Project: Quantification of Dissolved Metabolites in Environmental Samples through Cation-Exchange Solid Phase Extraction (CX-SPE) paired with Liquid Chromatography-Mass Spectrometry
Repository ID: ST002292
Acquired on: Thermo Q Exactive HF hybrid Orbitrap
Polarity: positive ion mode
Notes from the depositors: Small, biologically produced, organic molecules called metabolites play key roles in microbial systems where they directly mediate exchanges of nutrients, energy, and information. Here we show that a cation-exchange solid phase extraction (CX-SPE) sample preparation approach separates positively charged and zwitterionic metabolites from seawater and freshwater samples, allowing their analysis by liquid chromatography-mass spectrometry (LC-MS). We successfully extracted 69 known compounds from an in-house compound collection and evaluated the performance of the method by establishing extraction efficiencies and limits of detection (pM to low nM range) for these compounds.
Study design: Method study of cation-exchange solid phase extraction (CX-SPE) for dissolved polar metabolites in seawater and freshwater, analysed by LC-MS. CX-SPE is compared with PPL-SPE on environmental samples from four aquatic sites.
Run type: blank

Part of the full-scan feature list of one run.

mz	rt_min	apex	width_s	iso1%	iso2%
275.104	7.66	2.6e4	15	-	-
134.118	7.66	2.5e4	12	-	-
140.959	7.66	2.5e4	96	-	-
239.149	7.66	2.4e4	26	-	-
135.044	7.66	2.4e4	23	-	-
336.147	7.66	2.1e4	9	-	-
117.103	7.66	1.9e4	21	-	-
158.097	7.66	1.7e4	6	-	-
416.021	7.66	1.7e4	9	-	-
505.120	7.67	5.1e4	6	-	-
154.086	7.67	2.7e4	35	-	-
651.985	7.67	2.4e4	30	-	-
113.060	7.67	2.2e4	54	-	-
113.046	7.67	1.9e4	8	-	-
224.128	7.69	8.4e4	18	-	-
474.145	7.69	6.7e4	11	-	-
590.064	7.69	4.2e4	38	-	-
214.127	7.69	3.7e4	121	-	-
211.294	7.69	3.1e4	65	-	-
82.946	7.69	2.7e4	141	-	-
399.347	7.69	2.6e4	7	-	-
304.176	7.69	1.7e4	11	-	-
166.975	7.71	6.2e4	99	-	-
369.101	7.71	2.5e4	21	-	-
261.121	7.71	2.2e4	29	-	-
252.138	7.72	2.9e4	89	-	-
506.040	7.72	1.6e4	9	-	-
453.190	7.74	2.5e4	29	-	-
335.158	7.74	1.6e4	8	-	-
184.108	7.75	1.9e4	11	-	-
140.118	7.75	1.9e4	10	-	-
452.321	7.75	1.7e4	8	-	-
148.112	7.77	2.0e4	20	-	-
106.053	7.79	5.9e4	9	-	-
349.994	7.79	2.4e4	6	-	-
198.112	7.79	1.4e4	18	-	-
238.144	7.80	9.4e4	17	-	-
217.089	7.80	2.3e4	22	-	-
144.928	7.80	1.9e4	8	-	-
247.166	7.80	1.8e4	20	-	-
506.206	7.80	1.7e4	7	-	-
251.985	7.80	1.5e4	7	-	-
233.112	7.82	1.8e4	7	-	-
115.051	7.82	1.8e4	24	-	-
134.118	7.82	1.7e4	7	-	-
141.066	7.83	2.3e4	52	-	-
208.170	7.83	2.0e4	10	-	-
226.211	7.83	1.7e4	18	-	-
218.211	7.83	1.5e4	10	-	-
155.054	7.85	3.6e4	10	-	-
497.119	7.85	2.1e4	14	-	-
108.081	7.85	1.9e4	9	-	-
431.385	7.85	1.7e4	14	-	-
460.270	7.85	1.5e4	5	-	-
229.199	7.88	2.5e4	47	-	-
208.133	7.88	2.5e4	21	-	-
158.118	7.88	2.4e4	50	-	-
178.986	7.88	1.6e4	38	-	-
88.022	7.88	1.6e4	15	-	-
101.108	7.88	1.6e4	17	-	-
399.347	7.88	1.5e4	6	-	-
547.073	7.89	7.9e4	11	35	-
133.072	7.89	3.0e4	9	-	-
137.071	7.89	2.0e4	31	-	-
289.176	7.89	1.9e4	23	-	-
252.123	7.89	1.8e4	9	-	-
523.232	7.89	1.5e4	9	-	-
105.045	7.91	9.7e4	10	-	-
650.979	7.91	4.0e4	6	-	-
285.181	7.91	2.3e4	46	-	-
298.176	7.91	2.0e4	27	-	-
132.056	7.91	1.5e4	15	-	-
312.041	7.93	2.0e4	25	-	-
522.248	7.93	1.8e4	22	-	-
181.097	7.93	1.8e4	24	-	-
212.164	7.93	1.7e4	9	-	-
151.033	7.93	1.6e4	17	-	-
141.034	7.94	3.6e4	15	-	-
256.264	7.94	2.1e4	15	-	-
164.107	7.94	1.5e4	7	-	-
106.053	7.96	6.5e4	24	-	-
198.037	7.96	3.8e4	28	-	-
142.098	7.96	2.1e4	5	-	-
217.107	7.96	1.8e4	21	-	-
212.325	7.96	1.8e4	15	-	-
180.113	7.96	1.7e4	17	-	-
100.040	7.96	1.7e4	18	-	-
366.211	7.96	1.7e4	11	-	-
218.211	7.96	1.7e4	7	-	-
257.152	7.97	7.0e4	43	-	-
157.170	7.97	4.7e4	90	-	-
207.124	7.97	1.9e4	11	-	-
150.092	7.97	1.6e4	30	-	-
211.866	7.97	1.5e4	6	-	-
399.347	7.99	2.2e4	33	-	-
145.076	7.99	2.1e4	36	-	-
170.100	7.99	2.0e4	56	-	-
154.050	7.99	1.9e4	16	-	-
410.184	7.99	1.9e4	11	-	-
156.102	7.99	1.8e4	20	-	-
234.185	7.99	1.7e4	22	-	-
371.327	7.99	1.6e4	6	-	-
416.215	7.99	1.5e4	6	-	-
208.170	7.99	1.4e4	9	-	-
136.022	8.01	5.3e4	12	-	-
118.117	8.01	3.8e4	30	-	-
139.143	8.02	1.7e4	8	-	-
227.183	8.02	1.6e4	7	-	-
406.057	8.04	2.0e4	46	-	-
200.035	8.05	3.3e4	24	-	-
121.940	8.05	2.6e4	15	-	-
219.047	8.05	1.6e4	19	-	-
240.142	8.05	1.6e4	24	-	-
152.071	8.05	1.6e4	16	-	-
134.118	8.05	1.6e4	9	-	-
245.096	8.07	2.7e4	46	-	-
220.133	8.07	2.1e4	21	-	-
122.060	8.07	1.9e4	32	-	-
128.071	8.07	1.9e4	33	-	-
198.043	8.08	9.1e4	27	-	-
425.025	8.08	6.5e4	17	-	-
236.129	8.08	4.1e4	17	-	-
427.023	8.08	3.9e4	17	-	-
508.792	8.08	3.7e4	11	-	-
315.846	8.08	3.2e4	17	-	-
167.922	8.08	3.2e4	24	-	-
142.869	8.08	2.5e4	26	-	-
504.795	8.08	2.0e4	10	-	-
312.144	8.08	1.8e4	9	-	-
140.071	8.08	1.7e4	27	-	-
90.056	8.08	1.6e4	6	-	-
431.979	8.08	1.6e4	14	-	-
135.067	8.08	1.5e4	5	-	-
312.888	8.10	4.8e4	15	-	-
605.744	8.10	4.2e4	8	-	-
423.027	8.10	3.7e4	16	-	-
212.901	8.10	2.8e4	65	-	-
284.197	8.10	2.4e4	39	-	-
314.886	8.10	1.9e4	9	-	-
136.994	8.10	1.6e4	22	-	-
513.747	8.11	3.2e4	11	-	-
511.749	8.11	3.0e4	14	-	-
165.924	8.11	2.9e4	21	-	-
131.126	8.11	2.1e4	29	-	-
221.017	8.11	2.0e4	50	-	-
100.051	8.11	1.6e4	10	-	-
310.890	8.13	5.6e4	12	-	-
133.064	8.13	3.2e4	15	-	-
317.843	8.13	3.1e4	18	-	-
119.942	8.13	2.5e4	14	-	-
607.741	8.13	2.4e4	10	-	-
603.746	8.13	2.3e4	7	-	-
308.892	8.13	2.3e4	11	-	-
251.985	8.13	2.2e4	21	-	-
153.102	8.13	2.0e4	10	-	-
475.297	8.13	1.9e4	39	-	-
452.322	8.13	1.8e4	21	-	-
719.879	8.13	1.8e4	8	-	-
493.327	8.13	1.7e4	15	-	-
156.991	8.13	1.6e4	6	-	-
416.214	8.13	1.5e4	9	-	-
506.794	8.15	4.2e4	11	-	-
229.122	8.15	4.2e4	18	-	-
67.030	8.15	2.1e4	52	-	-
89.060	8.15	1.6e4	16	-	-
212.324	8.15	1.6e4	7	-	-
252.123	8.15	1.6e4	7	-	-
523.232	8.15	1.5e4	14	-	-
608.702	8.15	1.5e4	7	-	-
302.139	8.15	1.4e4	11	-	-
64.017	8.16	9.4e4	34	-	-
118.111	8.16	1.6e4	16	-	-
212.165	8.16	1.5e4	14	-	-
136.022	8.18	5.4e4	20	-	-
429.981	8.18	3.7e4	21	-	-
244.118	8.18	2.1e4	25	-	-
180.160	8.18	2.0e4	42	-	-
427.983	8.18	1.9e4	20	-	-
227.981	8.18	1.8e4	15	-	-
289.176	8.18	1.7e4	16	-	-
317.171	8.18	1.6e4	6	-	-
176.140	8.18	1.5e4	7	-	-
211.866	8.18	1.5e4	15	-	-
244.134	8.18	1.5e4	22	-	-
198.001	8.19	2.5e4	51	-	-
140.871	8.19	2.4e4	21	-	-
169.097	8.19	2.1e4	37	-	-
541.800	8.19	1.9e4	17	-	-
217.089	8.19	1.9e4	27	-	-
290.073	8.21	3.0e4	31	-	-
310.311	8.21	1.8e4	19	-	-
142.098	8.21	1.7e4	8	-	-
140.107	8.21	1.7e4	18	-	-
149.060	8.21	1.5e4	9	-	-
439.891	8.22	5.7e4	33	-	-
160.108	8.22	4.4e4	9	-	-
441.889	8.24	3.1e4	27	-	-
297.160	8.24	2.2e4	38	-	-
195.113	8.24	2.0e4	27	-	-
132.056	8.24	1.5e4	19	-	-
148.112	8.25	2.0e4	10	-	-
181.170	8.25	1.7e4	15	-	-
616.264	8.25	1.6e4	17	-	-
85.051	8.25	1.5e4	9	-	-
140.143	8.27	1.7e4	9	-	-
117.103	8.27	1.6e4	21	-	-
207.124	8.29	1.9e4	17	-	-
89.035	8.29	1.8e4	9	-	-
140.986	8.29	1.8e4	12	-	-
196.080	8.29	1.6e4	12	-	-
437.894	8.30	2.7e4	33	-	-
659.288	8.30	1.8e4	8	-	-
298.176	8.30	1.5e4	9	-	-
106.053	8.32	6.7e4	10	-	-
421.048	8.32	2.0e4	35	-	-
121.076	8.32	2.0e4	7	-	-
185.129	8.32	1.9e4	22	-	-
680.481	8.32	1.9e4	31	-	-
179.118	8.32	1.8e4	13	-	-
68.462	8.32	1.6e4	7	-	-
313.996	8.33	2.1e4	23	-	-
179.064	8.33	1.9e4	29	-	-
136.076	8.33	1.7e4	7	-	-
154.050	8.33	1.5e4	22	-	-
164.093	8.35	2.1e4	7	-	-
158.097	8.35	1.9e4	39	-	-
227.175	8.35	1.8e4	32	-	-
208.170	8.35	1.7e4	23	-	-
336.147	8.35	1.6e4	7	-	-
143.118	8.35	1.5e4	14	-	-
86.097	8.35	1.5e4	18	-	-
353.207	8.36	2.6e4	46	-	-
652.977	8.36	2.3e4	7	-	-
391.574	8.36	1.9e4	8	-	-
297.192	8.36	1.5e4	18	-	-
547.073	8.38	7.7e4	12	46	109
497.119	8.38	3.4e4	16	-	-
354.051	8.38	3.3e4	28	-	-
312.041	8.38	2.2e4	20	-	-
226.211	8.38	2.0e4	19	-	-
219.047	8.38	2.0e4	18	-	-
341.104	8.38	1.8e4	7	-	-
312.144	8.38	1.8e4	12	-	-
176.140	8.38	1.7e4	5	-	-
237.076	8.38	1.7e4	11	-	-
76.076	8.38	1.5e4	5	-	-
139.050	8.39	8.0e4	31	-	-
100.040	8.39	2.1e4	13	-	-
243.134	8.39	2.0e4	11	-	-
391.190	8.39	1.8e4	8	-	-
392.672	8.39	1.6e4	7	-	-
678.997	8.41	5.7e4	30	-	-
108.081	8.41	2.2e4	31	-	-
579.277	8.41	2.0e4	17	-	-
82.049	8.41	2.0e4	6	-	-
198.186	8.41	1.8e4	10	-	-
96.058	8.41	1.6e4	7	-	-
355.935	8.43	5.7e4	33	-	-
372.961	8.43	2.5e4	14	-	-
140.057	8.43	1.9e4	21	-	-
209.129	8.43	1.9e4	22	-	-
140.071	8.43	1.8e4	8	-	-
160.023	8.43	1.7e4	17	-	-
145.076	8.43	1.7e4	10	-	-
197.017	8.43	1.7e4	13	-	-
371.229	8.43	1.6e4	12	-	-
317.171	8.43	1.6e4	10	-	-
651.983	8.43	1.6e4	9	-	-
496.120	8.44	3.0e4	10	-	-
229.072	8.44	1.7e4	12	-	-
82.053	8.44	1.4e4	12	-	-
126.137	8.46	4.1e4	19	-	-
235.913	8.46	3.1e4	24	-	-
90.055	8.46	2.1e4	16	-	-
249.124	8.46	1.9e4	12	-	-
526.097	8.46	1.5e4	4	-	-
164.007	8.47	8.4e4	26	-	-
128.144	8.47	3.3e4	22	-	-
133.064	8.47	3.0e4	56	-	-
80.132	8.47	2.2e4	14	-	-
105.045	8.49	1.0e5	6	-	-
143.040	8.49	3.9e4	135	-	-
550.709	8.49	2.5e4	11	-	-
187.144	8.49	2.4e4	48	-	-
125.038	8.49	2.1e4	20	-	-
149.014	8.49	2.1e4	9	-	-
88.022	8.49	1.8e4	8	-	-
218.936	8.49	1.7e4	7	-	-
195.113	8.49	1.5e4	7	-	-
179.035	8.50	8.6e4	20	-	-
474.145	8.50	3.7e4	8	-	-
138.055	8.50	2.8e4	23	-	-
106.053	8.52	6.5e4	69	-	-
370.963	8.52	5.5e4	24	-	-
252.138	8.52	3.0e4	13	-	-
252.940	8.52	2.7e4	19	-	-
78.956	8.52	2.4e4	11	-	-
382.201	8.52	1.9e4	16	-	-
352.260	8.52	1.7e4	6	-	-
540.535	8.52	1.6e4	6	-	-
181.033	8.54	4.8e4	20	-	-
256.059	8.54	3.9e4	24	-	-
445.667	8.54	3.0e4	8	-	-
245.079	8.54	2.9e4	15	-	-
261.121	8.54	2.3e4	19	-	-
232.062	8.54	2.3e4	8	-	-
504.125	8.54	2.0e4	7	-	-
148.112	8.54	1.5e4	11	-	-
339.621	8.55	9.6e4	34	-	-
105.074	8.55	7.0e4	35	-	-
458.025	8.55	6.1e4	23	-	-
475.143	8.55	2.9e4	4	-	-
368.601	8.55	2.4e4	6	-	-
140.959	8.55	2.2e4	11	-	-
220.133	8.55	2.0e4	12	-	-
161.096	8.55	2.0e4	45	-	-
212.033	8.57	9.7e4	24	-	-
105.045	8.57	9.7e4	18	-	-
461.139	8.57	5.7e4	18	-	-
244.119	8.58	1.1e5	4	-	-
204.088	8.58	1.0e5	6	-	-
96.081	8.58	1.0e5	4	-	-
121.076	8.58	1.0e5	8	-	-
107.061	8.58	9.9e4	6	-	-
120.056	8.58	9.3e4	6	-	-
215.103	8.58	9.0e4	6	-	-
137.107	8.58	8.8e4	7	-	-
203.129	8.58	8.5e4	6	-	-
323.057	8.58	8.5e4	62	-	-
424.186	8.58	8.1e4	494	-	-
217.108	8.58	7.6e4	6	-	-
72.045	8.58	7.6e4	10	-	-
132.102	8.58	7.6e4	101	-	-
226.122	8.58	7.3e4	35	-	-
157.134	8.58	7.2e4	6	-	-
279.158	8.58	5.9e4	6	-	-
130.061	8.58	5.8e4	22	-	-
84.045	8.58	5.7e4	7	-	-
68.050	8.58	5.6e4	5	-	-
656.253	8.60	5.2e4	26	-	-
397.974	8.60	4.5e4	22	-	-
447.692	8.60	2.7e4	43	-	-
299.160	8.61	3.1e4	57	-	-
240.124	8.61	2.9e4	6	-	-
680.994	8.63	2.7e4	29	-	-
102.055	8.63	2.3e4	75	-	-
294.952	8.64	3.2e4	16	-	-
103.956	8.64	2.3e4	7	-	-
136.971	8.66	9.2e4	65	-	-
613.246	8.66	2.9e4	19	-	-
245.079	8.66	2.5e4	15	-	-
125.038	8.66	2.1e4	28	-	-
186.222	8.66	2.0e4	11	-	-
164.067	8.68	8.4e4	52	-	-
135.044	8.68	3.3e4	12	-	-
340.123	8.68	2.7e4	9	-	-
445.667	8.69	2.6e4	15	-	-
550.709	8.69	2.2e4	9	-	-
150.112	8.69	1.9e4	19	-	-
464.993	8.71	4.9e4	27	-	-
154.050	8.72	2.2e4	26	-	-
398.125	8.74	1.9e4	20	-	-
466.991	8.76	4.3e4	22	-	-
198.001	8.76	1.7e4	6	-	-
722.510	8.77	2.1e4	27	-	-
212.165	8.77	1.7e4	7	-	-
140.959	8.79	2.7e4	20	-	-
563.079	8.82	5.1e4	16	-	-
369.102	8.82	2.7e4	19	-	-
354.051	8.82	1.9e4	7	-	-
138.969	8.83	9.1e4	68	-	-
474.145	8.83	4.8e4	21	-	-
397.580	8.83	3.7e4	18	-	-
621.038	8.83	3.1e4	8	-	-
167.093	8.85	9.7e4	5	-	-
170.093	8.85	8.0e4	6	-	-
409.105	8.85	7.6e4	7	-	-
167.129	8.85	7.3e4	5	-	-
143.118	8.85	7.2e4	4	-	-
157.109	8.85	5.6e4	8	-	-
124.051	8.85	3.6e4	6	-	-
176.140	8.85	1.8e4	19	-	-
142.061	8.85	1.8e4	8	-	-
155.129	8.87	8.8e4	7	-	-
141.102	8.87	8.1e4	4	-	-
207.124	8.87	6.9e4	5	-	-
112.062	8.87	5.7e4	18	-	-
120.056	8.87	3.5e4	10	-	-
68.050	8.87	2.9e4	17	-	-
84.045	8.87	2.8e4	50	-	-
91.095	8.87	2.5e4	37	-	-
159.113	8.87	2.4e4	9	-	-
88.022	8.87	1.7e4	9	-	-
505.121	8.88	5.4e4	30	-	-
398.578	8.88	3.6e4	18	-	-
369.599	8.88	2.6e4	10	-	-
115.051	8.88	2.1e4	16	-	-
198.186	8.88	1.7e4	12	-	-
153.074	8.88	1.6e4	11	-	-
426.559	8.90	2.7e4	19	-	-
